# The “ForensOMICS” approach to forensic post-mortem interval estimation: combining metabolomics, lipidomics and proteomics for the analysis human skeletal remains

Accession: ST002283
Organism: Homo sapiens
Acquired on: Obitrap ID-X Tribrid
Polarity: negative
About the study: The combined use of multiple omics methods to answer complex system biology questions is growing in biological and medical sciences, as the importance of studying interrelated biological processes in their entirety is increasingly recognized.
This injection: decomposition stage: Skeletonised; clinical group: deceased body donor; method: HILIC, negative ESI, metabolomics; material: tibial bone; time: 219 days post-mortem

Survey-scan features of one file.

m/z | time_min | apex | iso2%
830.401 | 1.95 | 5.9e4 | -
1121.623 | 1.95 | 5.3e4 | -
622.419 | 1.95 | 4.1e4 | -
1024.636 | 1.95 | 4.0e4 | -
389.075 | 1.95 | 4.0e4 | -
730.403 | 1.95 | 3.9e4 | -
373.061 | 1.95 | 3.6e4 | -
517.214 | 1.95 | 3.6e4 | -
571.261 | 1.95 | 3.5e4 | -
862.467 | 1.95 | 3.2e4 | -
782.535 | 1.95 | 3.0e4 | -
469.256 | 1.95 | 2.9e4 | -
1055.643 | 1.95 | 2.9e4 | -
694.427 | 1.96 | 1.5e5 | -
356.185 | 1.96 | 1.5e5 | -
980.476 | 1.96 | 1.3e5 | -
366.133 | 1.96 | 8.8e4 | -
619.401 | 1.96 | 8.6e4 | -
958.492 | 1.96 | 7.5e4 | -
864.484 | 1.96 | 6.5e4 | -
598.300 | 1.96 | 5.8e4 | -
890.376 | 1.96 | 5.6e4 | -
826.526 | 1.96 | 5.2e4 | -
826.443 | 1.96 | 5.1e4 | -
946.586 | 1.96 | 4.8e4 | -
820.459 | 1.96 | 4.6e4 | -
757.422 | 1.96 | 4.4e4 | -
978.484 | 1.96 | 4.3e4 | -
746.458 | 1.96 | 4.2e4 | -
357.012 | 1.96 | 4.0e4 | -
679.134 | 1.96 | 3.4e4 | -
669.393 | 1.96 | 3.3e4 | -
503.357 | 1.96 | 3.2e4 | -
456.342 | 1.96 | 3.2e4 | -
640.430 | 1.96 | 2.7e4 | -
927.560 | 1.97 | 9.1e4 | -
924.508 | 1.97 | 7.9e4 | -
557.263 | 1.97 | 7.1e4 | -
758.454 | 1.97 | 6.6e4 | -
816.497 | 1.97 | 6.4e4 | -
